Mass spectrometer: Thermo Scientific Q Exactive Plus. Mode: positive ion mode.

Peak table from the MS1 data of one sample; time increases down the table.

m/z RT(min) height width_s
599.3376 11.30 7.9e5 8
593.3763 11.30 7.4e5 3
348.2747 11.31 3.2e6 4
557.6644 11.31 2.2e6 4
295.2271 11.31 1.3e6 6
532.9732 11.31 1.2e6 5
587.2866 11.31 1.1e6 3
601.0487 11.31 1.1e6 3
600.8816 11.31 1.0e6 3
540.6379 11.31 9.7e5 4
608.2189 11.31 8.9e5 3
546.3132 11.31 8.8e5 4
551.9893 11.31 8.6e5 4
605.0148 11.31 7.8e5 4
631.0412 11.32 2.6e6 3
572.3397 11.32 2.2e6 4
195.1381 11.32 1.1e6 6
622.8948 11.32 9.1e5 3
353.2301 11.32 9.1e5 5
625.3656 11.32 9.0e5 3
614.0150 11.32 8.8e5 3
376.2121 11.32 8.5e5 3
619.6903 11.32 7.8e5 3
213.1487 11.32 6.8e5 5
615.3900 11.32 6.6e5 2
645.7164 11.34 2.3e6 4
547.6485 11.34 1.3e6 5
403.1026 11.34 1.0e6 3
566.6649 11.34 9.4e5 4
573.0081 11.34 9.3e5 4
623.0616 11.34 8.6e5 3
456.3169 11.34 8.0e5 10
640.0410 11.34 7.9e5 4
634.3653 11.34 7.7e5 3
561.3238 11.34 7.5e5 4
358.2591 11.35 2.7e6 5
587.0152 11.35 2.4e6 4
575.6649 11.35 1.0e6 4
587.6838 11.35 9.9e5 4
628.6903 11.35 7.0e5 3
